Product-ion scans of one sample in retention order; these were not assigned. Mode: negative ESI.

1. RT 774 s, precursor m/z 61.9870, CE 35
61.987 999
61.995 207

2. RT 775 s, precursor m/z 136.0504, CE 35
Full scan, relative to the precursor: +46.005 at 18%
63.961 182
65.013 272
67.029 280
75.993 232
76.990 288
77.047 179
78.958 324
83.044 193
95.024 231
96.032 578
109.040 261
118.040 464
118.889 196
133.984 260
136.050 999

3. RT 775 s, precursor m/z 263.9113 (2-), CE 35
63.642 58
74.993 72
78.727 54
82.419 56
148.954 63
165.665 54
202.948 213
203.448 71
211.952 70
215.937 585
216.438 178
224.942 999
225.443 314
228.927 196
229.427 124
237.448 69
237.920 141
237.932 742
238.433 212
246.439 82
246.937 100
250.412 83
250.910 205
250.922 804
251.410 110
251.423 223
259.427 141
259.927 311
260.430 101
263.912 191
272.419 70
272.918 110
281.920 116
377.004 57
431.883 56
504.068 58

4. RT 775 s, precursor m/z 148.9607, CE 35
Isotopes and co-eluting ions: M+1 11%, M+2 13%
74.993 567
148.961 999

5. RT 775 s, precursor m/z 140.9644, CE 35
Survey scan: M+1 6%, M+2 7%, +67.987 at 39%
63.961 59
74.993 999

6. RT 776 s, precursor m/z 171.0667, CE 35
65.013 65
78.958 999
96.968 71
105.045 50
144.056 72
171.067 177

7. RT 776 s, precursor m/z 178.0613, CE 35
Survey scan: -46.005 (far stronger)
61.987 412
74.102 70
78.917 102
80.915 234
82.040 79
141.867 994
151.051 104
159.878 999
160.841 163
161.149 81
178.061 96

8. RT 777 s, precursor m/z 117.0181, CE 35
73.028 999
90.009 69
99.008 97
99.925 194
117.018 232

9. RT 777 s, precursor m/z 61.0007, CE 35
60.992 999

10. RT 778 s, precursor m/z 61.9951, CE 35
61.987 999
61.995 206

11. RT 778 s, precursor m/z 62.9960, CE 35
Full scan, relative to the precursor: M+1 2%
60.992 6
62.996 999

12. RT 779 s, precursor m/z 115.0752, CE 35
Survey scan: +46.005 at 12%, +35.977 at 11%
57.034 44
71.013 130
71.049 130
73.039 163
74.993 354
104.870 41
115.075 999

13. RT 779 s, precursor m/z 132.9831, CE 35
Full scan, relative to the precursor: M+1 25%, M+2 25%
65.013 12
74.993 81
91.029 14
93.000 33
106.040 11
132.983 999

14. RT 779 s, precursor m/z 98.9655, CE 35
66.322 571
71.683 493
72.212 630
72.307 702
82.953 999

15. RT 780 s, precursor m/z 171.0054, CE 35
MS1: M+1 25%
65.013 50
78.958 999
96.968 75
144.056 70
171.006 151

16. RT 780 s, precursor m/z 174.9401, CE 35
65.013 56
74.993 348
76.990 110
106.040 65
132.983 43
133.040 44
133.051 47
134.035 85
134.981 390
148.051 89
148.961 999
174.940 127

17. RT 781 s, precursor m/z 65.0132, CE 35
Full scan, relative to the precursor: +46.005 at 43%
64.005 23
64.969 16
65.013 999

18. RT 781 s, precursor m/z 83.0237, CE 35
65.013 13
66.958 11
68.000 6
79.080 5
80.911 6
83.024 999

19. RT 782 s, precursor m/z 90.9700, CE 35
50.002 22
59.966 7
66.966 8
74.990 85
90.970 999

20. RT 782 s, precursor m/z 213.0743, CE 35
63.961 99
64.969 206
65.968 15
66.965 9
92.049 29
93.053 36
136.043 30
137.046 17
141.001 35
142.004 45
146.097 9
147.100 75
148.112 17
149.115 113
156.011 14
157.015 21
213.078 999

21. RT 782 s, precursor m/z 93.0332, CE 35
65.013 65
65.038 12
65.997 25
66.017 10
73.010 59
74.990 23
90.970 21
93.033 999

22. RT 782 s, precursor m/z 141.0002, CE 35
63.961 67
74.993 999
141.001 46

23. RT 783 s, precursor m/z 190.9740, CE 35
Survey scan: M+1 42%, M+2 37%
74.993 7
90.970 18
132.983 20
150.958 17
164.939 51
172.964 5
190.974 999

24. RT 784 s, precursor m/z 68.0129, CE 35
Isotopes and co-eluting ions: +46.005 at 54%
50.002 383
65.997 29
68.013 999

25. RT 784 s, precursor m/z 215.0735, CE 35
65.957 108
66.965 207
74.993 26
92.049 30
93.053 41
132.983 31
138.038 29
139.042 13
142.996 29
144.000 49
144.008 42
147.100 85
148.961 171
149.115 135
158.007 14
159.011 22
171.019 13
174.940 43
188.954 15
192.951 27
192.972 9
215.074 999

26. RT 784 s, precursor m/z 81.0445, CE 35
64.018 54
65.013 193
78.958 144
81.045 999

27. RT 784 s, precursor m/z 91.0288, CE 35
50.002 234
59.966 74
64.018 49
74.990 542
91.029 999

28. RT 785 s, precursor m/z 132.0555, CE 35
58.028 43
64.018 69
65.013 139
67.029 615
71.013 88
72.008 44
74.993 302
81.045 239
88.039 703
91.029 999
93.000 61
105.045 328
114.018 50
115.002 201
132.056 777

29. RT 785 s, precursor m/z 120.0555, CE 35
61.987 76
65.013 27
78.993 17
79.029 36
93.960 17
105.032 20
120.056 999

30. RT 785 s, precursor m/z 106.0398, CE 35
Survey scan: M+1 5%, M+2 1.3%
64.018 105
65.013 148
79.029 6
106.040 999

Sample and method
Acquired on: Q Exactive
Material: marine particulate matter on filter
Dose: 90 nM
Latitude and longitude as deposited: 48.15 N, 123.01 W
Time: 0 hours
Setting: Puget Sound seawater, 8 m depth, summer
Treatment: 13C7,15N-labelled homarine
Method: HILIC negative mode DDA
Data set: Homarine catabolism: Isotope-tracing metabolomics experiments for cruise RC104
